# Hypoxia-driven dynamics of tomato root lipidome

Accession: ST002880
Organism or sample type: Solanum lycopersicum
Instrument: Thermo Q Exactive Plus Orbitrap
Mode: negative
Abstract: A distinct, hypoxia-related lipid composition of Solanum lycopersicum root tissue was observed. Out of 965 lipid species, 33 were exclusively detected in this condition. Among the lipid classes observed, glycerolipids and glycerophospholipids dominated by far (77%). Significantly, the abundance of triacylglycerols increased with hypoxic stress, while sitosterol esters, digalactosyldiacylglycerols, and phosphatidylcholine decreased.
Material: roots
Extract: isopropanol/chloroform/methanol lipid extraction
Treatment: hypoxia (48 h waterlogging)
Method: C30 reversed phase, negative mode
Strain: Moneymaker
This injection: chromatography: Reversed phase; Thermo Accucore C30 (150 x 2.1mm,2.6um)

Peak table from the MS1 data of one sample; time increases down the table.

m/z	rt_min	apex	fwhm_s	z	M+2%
112.9459	17.64	1.9e5	16	-	-
206.8827	17.64	1.2e5	72	-	-
944.6752	17.64	1.0e5	10	1	-
192.8897	17.64	9.0e4	304	-	-
798.5662	17.64	9.0e4	11	1	-
553.3007	17.64	8.5e4	23	1	-
158.9105	17.64	7.3e4	23	-	-
335.8561	17.64	7.2e4	60	-	-
203.8831	17.64	6.7e4	87	-	-
200.8840	17.64	5.8e4	40	-	-
324.7948	17.64	5.0e4	66	-	-
549.2976	17.67	4.7e5	23	1	19
756.5552	17.67	2.5e5	13	1	12
112.9806	17.67	1.8e5	24	-	-
546.2991	17.67	1.8e5	18	-	-
332.8554	17.67	6.6e4	61	-	-
471.3844	17.70	2.4e5	11	1	-
160.9345	17.72	8.9e4	72	-	-
210.9159	17.75	1.2e5	79	-	-
116.8859	17.75	5.3e4	47	-	-
147.9201	17.78	2.1e5	517	-	-
193.9307	17.78	5.2e4	32	-	-
744.5557	17.80	7.8e4	11	1	-
322.7978	17.80	7.4e4	66	-	-
257.9085	17.83	9.8e4	72	-	-
158.9690	17.83	9.0e4	16	-	-
116.9237	17.83	7.8e4	15	-	-
204.8820	17.83	7.7e4	82	-	-
332.8267	17.86	1.6e5	74	-	-
115.9154	17.86	1.0e5	35	-	-
112.9977	17.86	9.0e4	48	-	-
827.5897	17.88	1.2e5	10	1	-
158.8922	17.88	9.7e4	35	-	-
196.8539	17.88	5.4e4	55	-	-
113.0230	17.91	2.8e5	18	-	-
112.9800	17.94	1.9e5	13	-	-
178.8825	17.94	4.9e4	31	-	-
551.1989	17.97	2.2e5	21	1	-
112.9802	17.99	1.9e5	23	-	-
113.0240	17.99	1.7e5	10	-	-
127.0388	18.02	1.0e5	23	-	-
991.6586	18.02	9.1e4	11	1	-
756.5558	18.05	1.1e5	10	1	-
722.5559	18.05	6.8e4	11	-	-
815.5911	18.05	5.2e4	10	1	-
654.5678	18.07	8.1e4	11	-	-
193.9307	18.07	5.0e4	23	-	-
158.8922	18.13	7.4e4	8	-	-
341.2398	18.13	6.5e4	18	-	-
749.4997	18.13	5.5e4	10	-	-
928.6348	18.15	1.9e5	8	1	-
974.6242	18.15	1.8e5	16	1	30
248.9604	18.15	1.2e5	37	-	-
681.5126	18.15	1.2e5	8	1	-
828.5769	18.15	9.1e4	14	1	-
196.8783	18.15	6.1e4	69	-	-
194.8776	18.15	5.4e4	15	-	-
170.8324	18.15	4.9e4	11	-	-
849.5888	18.18	1.9e5	10	1	24
736.4228	18.18	5.2e4	10	1	-
136.8905	18.21	4.5e5	13	-	-
216.8534	18.21	4.1e5	6	-	-
259.9007	18.21	3.0e5	11	-	-
201.8585	18.21	1.8e5	11	-	-
135.8936	18.21	1.4e5	13	-	-
256.9064	18.21	1.4e5	13	-	-
217.8535	18.21	1.1e5	13	-	-
158.9812	18.21	1.0e5	73	-	-
118.9315	18.21	9.3e4	77	-	-
260.8992	18.21	7.6e4	14	-	-
132.8990	18.21	7.1e4	10	-	-
150.8885	18.21	6.7e4	13	-	-
274.8959	18.21	6.4e4	14	-	-
116.9681	18.21	6.0e4	60	-	-
116.9314	18.21	5.4e4	26	-	-
214.8510	18.23	5.1e4	27	-	-
112.9799	18.29	1.5e5	6	-	-
823.5735	18.29	6.1e4	10	-	-
714.5075	18.31	4.1e5	11	1	11
146.9221	18.34	2.8e5	26	-	-
206.8503	18.34	6.2e4	84	-	-
112.9800	18.37	1.9e5	21	-	-
112.9804	18.39	1.9e5	44	-	-
161.8930	18.39	1.1e5	198	-	-
870.6235	18.39	6.4e4	10	-	-
220.8771	18.42	3.8e5	304	-	-
112.9884	18.42	2.2e5	97	-	-
206.8827	18.42	1.1e5	21	-	-
958.6905	18.45	1.3e5	11	1	27
158.9689	18.45	8.5e4	21	-	-
200.8840	18.45	6.2e4	13	-	-
116.9237	18.45	5.2e4	10	-	-
216.8533	18.48	1.8e5	6	-	-
128.9273	18.48	1.0e5	42	-	-
158.9675	18.48	9.9e4	21	-	-
115.9152	18.48	9.8e4	48	-	-
338.8578	18.48	6.8e4	16	-	-
180.8832	18.48	6.2e4	40	-	-
144.9163	18.48	5.9e4	45	-	-
144.9283	18.48	5.8e4	13	-	-
130.9278	18.50	2.6e5	32	-	-
146.9266	18.50	1.1e5	39	-	-
112.9978	18.50	8.5e4	32	-	-
111.0074	18.50	5.6e4	74	-	-
828.5766	18.53	3.7e5	13	1	14
842.5884	18.53	1.4e5	18	1	-
173.9254	18.53	1.4e5	52	-	-
461.4004	18.53	1.1e5	13	-	-
158.8922	18.53	8.8e4	21	-	-
180.9726	18.56	1.2e5	129	-	-
824.5817	18.56	5.3e4	13	1	-
744.5555	18.58	3.3e5	11	1	-
112.9447	18.58	2.1e5	23	-	-
782.5698	18.58	7.7e4	8	-	-
127.0388	18.61	1.1e5	45	-	-
257.9085	18.61	9.5e4	37	-	-
341.8574	18.69	2.6e5	44	-	-
146.9223	18.69	2.5e5	23	-	-
248.9604	18.69	1.6e5	32	-	-
343.8523	18.69	9.5e4	36	-	-
709.5614	18.69	5.4e4	13	-	-
332.8267	18.72	1.8e5	40	-	-
340.8597	18.72	9.8e4	42	-	-
331.8288	18.72	6.5e4	42	-	-
676.5560	18.72	5.6e4	8	-	-
490.7862	18.74	5.0e4	27	-	-
844.6523	18.77	1.7e5	13	1	-
846.6233	18.77	1.0e5	13	1	-
322.7978	18.77	7.8e4	39	-	-
609.5578	18.80	4.0e5	11	1	-
927.7198	18.80	5.7e4	10	1	-
113.0234	18.83	2.6e5	13	-	-
723.5356	18.83	1.3e5	10	1	-
677.5452	18.83	1.3e5	8	1	-
160.9901	18.83	8.9e4	77	-	-
158.8921	18.83	8.5e4	16	-	-
131.9144	18.85	2.5e5	240	-	-
259.9007	18.85	2.2e5	32	-	-
216.8533	18.85	1.8e5	6	-	-
112.9461	18.85	1.7e5	10	-	-
303.8986	18.85	1.6e5	18	-	-
199.8505	18.85	1.5e5	19	-	-
145.9256	18.85	1.4e5	16	-	-
101.9227	18.85	1.3e5	153	-	-
210.9160	18.85	1.2e5	76	-	-
201.8585	18.85	1.1e5	27	-	-
256.9064	18.85	9.9e4	29	-	-
115.8793	18.85	9.6e4	48	-	-
335.8561	18.85	8.9e4	23	-	-
200.8840	18.85	7.5e4	13	-	-
158.9107	18.85	7.4e4	8	-	-
874.6630	18.88	3.1e5	15	1	17
333.8561	18.88	1.1e5	21	-	-
115.9152	18.88	9.4e4	42	-	-
144.9163	18.88	5.4e4	18	-	-
765.5292	18.91	1.2e5	8	1	-
144.9283	18.91	5.1e4	21	-	-
115.8781	18.93	6.3e4	21	-	-
782.5708	18.96	2.4e5	11	1	14
112.9448	18.96	2.0e5	23	-	-
212.8491	18.96	9.7e4	172	-	-
198.8638	18.96	5.7e4	16	-	-
763.5149	18.96	4.9e4	8	-	-
837.5896	19.01	5.7e4	10	-	-
728.5233	19.04	9.1e4	11	-	-
112.9977	19.04	6.7e4	11	-	-
946.6909	19.07	3.3e5	10	1	20
216.8534	19.07	1.7e5	6	-	-
158.9814	19.07	9.5e4	42	-	-
150.8885	19.07	4.9e4	18	-	-
849.5885	19.09	1.1e5	10	1	-
796.5865	19.09	9.7e4	13	1	-
956.6137	19.12	8.9e4	11	1	31
158.9087	19.12	7.4e4	23	-	-
910.6239	19.12	7.1e4	10	1	-
111.0074	19.12	5.1e4	37	-	-
112.9803	19.18	2.1e5	69	-	-
112.9809	19.20	2.4e5	19	-	-
144.9163	19.20	5.2e4	26	-	-
117.9177	19.23	4.3e5	21	-	-
216.8533	19.23	3.9e5	6	-	-
643.1788	19.23	2.0e5	24	1	22
176.9124	19.23	1.3e5	13	-	-
158.9681	19.23	9.3e4	61	-	-
112.9975	19.23	8.7e4	16	-	-
134.9265	19.23	7.7e4	69	-	-
116.9313	19.23	6.8e4	21	-	-
127.0388	19.26	9.3e4	34	-	-
159.0389	19.26	8.6e4	71	-	-
919.5014	19.26	6.2e4	8	1	-
239.0595	19.26	5.1e4	16	-	-
158.9808	19.28	1.1e5	76	-	-
668.5839	19.28	9.9e4	11	1	-
158.8921	19.28	9.4e4	47	-	-
736.5712	19.28	9.2e4	10	1	-
313.0788	19.28	5.3e4	8	-	-
322.7977	19.34	7.5e4	18	-	-
115.9405	19.34	7.4e4	60	-	-
324.7949	19.36	4.9e4	18	-	-
552.2025	19.39	6.7e4	35	-	-
